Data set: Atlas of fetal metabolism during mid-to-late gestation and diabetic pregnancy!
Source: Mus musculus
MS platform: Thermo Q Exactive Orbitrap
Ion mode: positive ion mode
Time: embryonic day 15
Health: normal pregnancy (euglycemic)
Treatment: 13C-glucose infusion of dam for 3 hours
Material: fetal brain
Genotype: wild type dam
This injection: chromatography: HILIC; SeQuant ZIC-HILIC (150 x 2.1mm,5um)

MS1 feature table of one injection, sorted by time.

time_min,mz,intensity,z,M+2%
7.43,249.155,1.7e5,-,-
7.48,123.055,1.8e5,-,-
7.53,189.122,1.3e5,-,-
7.53,367.148,8.7e4,-,-
7.58,433.104,2.2e5,-,-
7.58,169.057,2.0e5,-,-
7.63,358.162,2.1e5,-,-
7.63,768.118,9.6e4,-,-
7.63,349.116,9.4e4,-,-
7.63,171.076,8.3e4,-,-
7.63,156.097,7.3e4,-,-
7.63,157.073,7.2e4,-,-
7.68,160.107,1.9e5,-,-
7.68,288.073,1.5e5,-,-
7.68,346.045,5.3e4,-,-
7.73,523.145,1.4e5,-,-
7.73,309.128,9.9e4,-,-
7.73,330.140,9.2e4,-,-
7.73,227.113,7.8e4,-,-
7.73,266.122,7.7e4,-,-
7.73,161.128,7.7e4,-,-
7.73,273.074,7.4e4,-,-
7.78,104.042,2.2e5,-,-
7.78,104.066,1.6e5,-,-
7.78,513.137,1.5e5,-,-
7.78,361.181,1.5e5,-,-
7.78,104.056,1.1e5,-,-
7.78,124.087,1.1e5,-,-
7.78,629.249,1.0e5,-,-
7.78,119.089,6.4e4,-,-
7.78,294.093,6.3e4,-,-
7.83,104.075,1.7e5,-,-
7.83,198.052,1.7e5,-,-
7.83,80.973,9.9e4,-,-
7.83,104.077,9.3e4,-,-
7.83,297.146,6.6e4,-,-
7.83,86.051,4.6e4,-,-
7.88,104.062,1.9e5,-,-
7.88,287.135,1.7e5,-,-
7.88,104.063,1.3e5,-,-
7.88,367.067,1.1e5,-,-
7.88,249.107,1.1e5,-,-
7.88,104.084,9.3e4,-,-
7.88,191.163,7.4e4,-,-
7.88,148.047,7.1e4,-,-
7.88,103.058,6.7e4,-,-
7.88,238.044,6.6e4,-,-
7.93,339.106,1.9e5,-,-
7.93,104.098,1.6e5,-,-
7.93,578.224,1.4e5,-,-
7.93,421.109,1.4e5,-,-
7.93,156.041,1.2e5,-,-
7.93,151.067,8.7e4,-,-
7.93,331.068,8.1e4,-,-
7.93,104.106,5.8e4,-,-
7.93,128.070,5.6e4,-,-
7.98,184.274,1.6e5,-,-
7.98,148.012,1.2e5,-,-
7.98,297.587,1.1e5,-,-
7.98,91.784,1.0e5,-,-
7.98,150.075,5.7e4,-,-
7.98,86.062,4.8e4,-,-
8.03,203.113,1.8e5,-,-
8.03,353.107,1.7e5,-,-
8.03,136.050,1.6e5,-,-
8.03,185.103,1.5e5,-,-
8.03,367.057,1.4e5,-,-
8.03,104.099,6.3e4,-,-
8.08,336.139,1.3e5,-,-
8.08,222.028,1.3e5,-,-
8.08,175.108,9.5e4,-,-
8.08,381.149,4.9e4,-,-
8.14,88.040,1.4e5,-,-
8.14,144.065,1.4e5,-,-
8.14,428.177,1.3e5,-,-
8.14,198.084,1.1e5,-,-
8.14,384.113,1.0e5,-,-
8.14,301.126,9.9e4,-,-
8.14,359.120,7.8e4,-,-
8.14,185.050,5.9e4,-,-
8.14,351.109,5.9e4,-,-
8.14,177.100,5.4e4,-,-
8.19,198.036,1.9e5,-,-
8.19,116.034,1.3e5,-,-
8.19,672.177,1.0e5,-,-
8.19,263.053,9.7e4,-,-
8.19,485.127,6.6e4,-,-
8.19,279.117,6.6e4,-,-
8.19,113.071,6.5e4,-,-
8.19,102.128,6.3e4,-,-
8.19,191.163,6.0e4,-,-
8.19,610.229,5.2e4,-,-
8.19,359.146,5.1e4,-,-
8.19,70.065,2.4e4,-,-
8.24,302.062,1.5e5,-,-
8.24,298.095,8.2e4,-,-
8.24,275.051,8.0e4,-,-
8.24,387.189,7.6e4,-,-
8.24,263.049,7.2e4,-,-
8.24,176.076,7.1e4,-,-
8.24,250.092,6.1e4,-,-
8.24,329.148,5.5e4,-,-
8.24,271.103,4.3e4,-,-
8.24,83.061,3.1e4,-,-
8.29,195.002,1.7e5,-,-
8.29,112.050,1.2e5,-,-
8.29,306.057,1.0e5,-,-
8.29,400.242,9.2e4,-,-
8.29,360.148,8.9e4,-,-
8.29,164.055,7.0e4,-,-
8.29,193.057,4.8e4,-,-
8.29,264.038,4.3e4,-,-
8.29,308.063,4.3e4,-,-
8.29,270.099,4.1e4,-,-
8.29,284.052,3.8e4,-,-
8.29,360.059,3.7e4,-,-
8.29,423.181,3.3e4,-,-
8.29,264.053,2.9e4,-,-
8.34,190.047,2.2e5,-,-
8.34,356.085,2.0e5,1,-
8.34,212.083,1.6e5,-,-
8.34,282.117,1.5e5,-,-
8.34,431.071,1.2e5,-,-
8.34,248.052,5.1e4,-,-
8.34,111.055,3.8e4,-,-
8.34,208.027,3.4e4,-,-
8.34,212.136,3.3e4,-,-
8.34,365.104,2.6e4,-,-
8.40,212.072,7.6e4,-,-
8.40,700.146,7.1e4,-,-
8.40,212.053,5.3e4,-,-
8.40,359.095,4.9e4,-,-
8.40,332.155,3.8e4,-,-
8.40,310.112,3.7e4,-,-
8.40,263.086,2.0e4,-,-
8.40,735.569,1.8e4,-,-
8.40,319.123,1.6e4,-,-
8.40,185.117,1.6e4,-,-
8.40,238.179,1.5e4,-,-
8.45,190.107,1.9e5,-,-
8.45,172.071,1.8e5,-,-
8.45,819.121,1.4e5,-,-
8.45,342.068,1.3e5,-,-
8.45,234.024,1.3e5,-,-
8.45,205.081,1.2e5,-,-
8.45,175.089,1.2e5,-,-
8.45,384.055,8.6e4,-,-
8.45,630.069,8.2e4,-,-
8.45,349.116,7.8e4,-,-
8.45,260.052,7.8e4,-,-
8.45,519.177,7.3e4,-,-
8.45,212.177,7.1e4,-,-
8.45,290.019,6.2e4,-,-
8.45,442.183,5.3e4,-,-
8.45,519.125,5.2e4,-,-
8.45,536.077,4.7e4,-,-
8.45,216.013,4.4e4,-,-
8.45,340.027,3.0e4,-,-
8.45,280.102,2.7e4,-,-
8.45,210.060,2.4e4,-,-
8.45,288.118,2.3e4,-,-
8.45,732.550,2.1e4,-,-
8.45,166.064,2.0e4,-,-
8.45,148.096,2.0e4,-,-
8.50,639.070,1.6e5,-,-
8.50,615.152,1.2e5,1,-
8.50,213.093,1.1e5,-,-
8.50,450.017,9.6e4,-,-
8.50,180.086,8.5e4,-,-
8.50,213.039,6.9e4,-,-
8.50,255.063,5.3e4,-,-
8.50,422.034,4.9e4,-,-
8.50,248.075,3.8e4,-,-
8.50,138.054,3.8e4,-,-
8.50,237.195,3.2e4,-,-
8.50,614.106,2.9e4,-,-
8.50,347.166,2.6e4,-,-
8.50,760.581,2.5e4,-,-
8.50,506.012,2.4e4,-,-
8.50,405.007,2.2e4,-,-
8.50,207.123,2.0e4,-,-
8.55,146.026,1.8e5,1,24
8.55,235.092,7.6e4,-,-
8.55,855.062,7.1e4,-,-
8.55,780.089,4.9e4,-,-
8.55,257.148,4.2e4,-,-
8.55,468.014,3.5e4,-,-
8.55,450.003,3.2e4,-,-
8.55,262.068,2.8e4,-,-
8.55,257.041,2.4e4,-,-
8.61,749.105,1.7e5,1,-
8.61,491.030,1.4e5,1,-
8.61,262.102,1.1e5,1,-
8.61,494.079,8.6e4,-,-
8.61,142.019,7.3e4,-,-
8.61,890.123,7.0e4,-,-
8.61,175.082,3.9e4,-,-
8.61,591.036,3.2e4,-,-
8.61,214.013,3.1e4,-,-
8.61,422.222,2.9e4,-,-
8.61,192.002,2.4e4,-,-
8.61,111.075,2.4e4,-,-
8.61,150.112,2.3e4,-,-
8.61,272.087,2.2e4,-,-
8.61,191.110,2.1e4,-,-
8.61,165.113,2.0e4,-,-
8.61,308.030,2.0e4,-,-
8.61,212.341,2.0e4,-,-
8.61,432.236,1.9e4,-,-
8.61,168.065,1.8e4,-,-
8.61,189.113,1.7e4,-,-
8.61,117.074,1.7e4,-,-
8.61,217.081,1.6e4,-,-
8.61,185.990,1.5e4,-,-
8.61,433.051,1.5e4,-,-
8.66,710.072,2.2e5,1,-
8.66,142.007,2.0e5,-,-
8.66,212.060,1.9e5,1,-
8.66,156.054,1.0e5,-,-
8.66,141.981,9.4e4,-,-
8.66,220.003,9.2e4,-,-
8.66,469.104,7.4e4,-,-
8.66,156.069,6.5e4,-,-
8.66,188.175,5.8e4,-,-
8.66,142.033,5.1e4,-,-
8.66,156.024,4.7e4,-,-
8.66,635.097,3.4e4,-,-
8.66,142.014,3.1e4,-,-
8.66,732.051,3.0e4,-,-
8.66,245.041,2.9e4,-,-
8.66,142.017,2.8e4,-,-
8.66,382.066,2.7e4,-,-
8.66,171.087,2.5e4,-,-
8.66,382.133,2.2e4,-,-
8.66,299.304,1.7e4,-,-
8.66,270.147,1.6e4,-,-
8.66,149.117,1.2e4,-,-
8.71,851.091,1.0e5,-,-
8.71,319.160,6.9e4,-,-
8.71,146.165,4.8e4,-,-
8.71,280.262,4.7e4,-,-
8.71,204.122,4.2e4,-,-
8.71,992.109,3.2e4,-,-
8.71,205.022,2.1e4,-,-
8.71,213.132,1.8e4,-,-
8.71,236.072,1.7e4,-,-
8.71,332.184,1.6e4,-,-
8.71,279.100,1.4e4,-,-
8.71,151.111,1.3e4,-,-
8.77,706.100,2.2e5,-,-
8.77,142.044,1.8e5,-,-
8.77,157.073,1.1e5,-,-
8.77,141.982,1.1e5,-,-
8.77,142.071,9.4e4,-,-
8.77,143.023,7.6e4,-,-
8.77,156.070,7.6e4,-,-
8.77,156.083,7.1e4,-,-
8.77,587.065,6.6e4,-,-
8.77,343.011,6.0e4,-,-
8.77,156.026,5.8e4,-,-
8.77,466.019,5.6e4,-,-
8.77,494.131,5.6e4,-,-
8.77,250.050,5.4e4,-,-
8.77,156.129,4.9e4,-,-
8.77,212.013,4.8e4,-,-
8.77,142.003,4.4e4,-,-
8.77,304.160,3.6e4,-,-
8.77,449.108,3.3e4,-,-
8.77,142.035,3.1e4,-,-
8.77,156.050,2.6e4,-,-
8.77,245.089,2.5e4,-,-
8.77,246.048,2.4e4,-,-
8.77,262.025,2.1e4,-,-
8.77,312.130,2.0e4,-,-
8.77,297.095,1.8e4,-,-
8.77,431.090,1.6e4,-,-
8.77,284.041,1.5e4,-,-
8.82,305.026,2.1e5,-,-
8.82,276.154,2.0e5,-,-
8.82,446.045,1.5e5,-,-
8.82,156.097,1.0e5,-,-
8.82,142.031,8.8e4,-,-
8.82,349.053,8.2e4,-,-
8.82,156.082,4.9e4,-,-
8.82,468.120,4.4e4,-,-
8.82,233.149,3.2e4,-,-
8.82,232.140,2.9e4,-,-
8.82,490.071,2.1e4,-,-
8.82,156.063,1.7e4,-,-
8.87,663.058,8.1e4,-,-
8.87,205.034,4.6e4,-,-
8.87,247.139,4.5e4,-,-
8.87,545.985,3.7e4,-,-
8.87,277.095,3.0e4,-,-
8.87,262.138,3.0e4,-,-
8.87,179.982,2.7e4,-,-
8.87,305.108,2.4e4,-,-
8.87,142.038,2.4e4,-,-
8.87,559.155,2.3e4,-,-
8.87,209.059,1.9e4,-,-
8.87,219.133,1.8e4,-,-
8.87,136.096,1.4e4,-,-
8.87,160.133,1.4e4,-,-
8.92,335.072,1.3e5,-,-
8.92,639.122,7.7e4,-,-
8.92,221.076,7.1e4,-,-
8.92,422.977,4.8e4,-,-
8.92,465.076,4.2e4,-,-
8.92,403.002,3.3e4,-,-
8.92,476.091,3.2e4,-,-
8.92,184.005,2.8e4,-,-
8.92,380.156,2.2e4,-,-
8.98,212.063,1.2e5,-,-
8.98,233.112,6.8e4,-,-
8.98,248.087,5.3e4,-,-
8.98,299.969,4.6e4,-,-
8.98,502.942,4.4e4,-,-
8.98,543.072,4.3e4,-,-
8.98,270.063,3.3e4,-,-
8.98,729.103,2.7e4,-,-
8.98,171.137,2.5e4,-,-
8.98,179.048,2.3e4,-,-
8.98,522.200,2.2e4,-,-
8.98,329.155,2.2e4,-,-
8.98,600.919,2.0e4,-,-
8.98,549.619,1.7e4,-,-
8.98,135.048,1.5e4,-,-
8.98,150.076,1.5e4,-,-
9.03,212.127,2.1e5,-,-
9.03,618.071,1.8e5,-,-
9.03,389.130,1.6e5,1,-
9.03,588.084,1.5e5,-,-
9.03,205.081,1.1e5,-,-
9.03,706.224,6.8e4,-,-
9.03,88.112,5.1e4,-,-
9.03,379.935,4.6e4,-,-
9.03,706.367,4.6e4,-,-
9.03,457.924,4.4e4,-,-
9.03,459.900,4.1e4,-,-
9.03,186.159,3.9e4,-,-
9.03,184.089,3.7e4,-,-
9.03,261.984,3.6e4,-,-
9.03,308.148,3.3e4,-,-
9.03,207.005,2.8e4,-,-
9.03,176.091,2.5e4,-,-
9.03,211.848,1.9e4,-,-
9.03,408.074,1.9e4,-,-
9.03,200.031,1.9e4,-,-
9.03,164.055,1.7e4,-,-
9.03,208.190,1.4e4,-,-
9.08,617.946,1.6e5,-,-
9.08,212.105,1.5e5,-,-
9.08,402.054,1.3e5,1,-
9.08,212.058,1.1e5,-,-
9.08,618.197,1.1e5,-,-
9.08,212.103,1.0e5,-,-
9.08,212.073,7.0e4,-,-
9.08,705.937,5.9e4,-,-
9.08,98.984,5.2e4,-,-
9.08,112.050,4.7e4,-,-
9.08,562.152,4.4e4,-,-
9.08,279.685,4.1e4,-,-
9.08,203.083,4.1e4,-,-
9.08,686.059,3.6e4,-,-
9.08,181.070,3.4e4,-,-
9.08,285.120,3.4e4,-,-
9.08,346.039,2.7e4,-,-
9.08,109.028,2.5e4,-,-
9.08,386.145,2.3e4,-,-
9.08,264.089,2.1e4,-,-
9.08,706.653,1.8e4,-,-
9.08,301.069,1.7e4,-,-
9.08,182.081,1.5e4,-,-
9.08,405.064,1.5e4,-,-
9.08,233.058,1.2e4,-,-
9.08,277.198,1.2e4,-,-
9.13,219.026,2.0e5,-,-
9.13,198.076,1.4e5,-,-
9.13,617.821,1.0e5,2,-
9.13,282.099,8.9e4,-,-
9.13,414.882,5.7e4,-,-
9.13,215.102,5.2e4,-,-
9.13,545.042,5.2e4,-,-
9.13,333.085,5.1e4,-,-
9.13,256.927,5.0e4,-,-
9.13,469.047,4.9e4,-,-
9.13,152.070,4.6e4,-,-
9.13,618.447,3.8e4,-,-
9.13,336.893,3.7e4,-,-
9.13,137.014,3.5e4,-,-
9.13,249.045,3.2e4,-,-
9.13,706.509,3.1e4,-,-
9.13,142.086,3.0e4,-,-
9.13,398.992,2.7e4,-,-
9.13,304.058,2.6e4,-,-
9.13,156.101,2.4e4,-,-
9.13,116.011,2.4e4,-,-
9.13,416.858,2.3e4,-,-
9.13,140.010,2.2e4,-,-
9.13,157.097,2.1e4,-,-
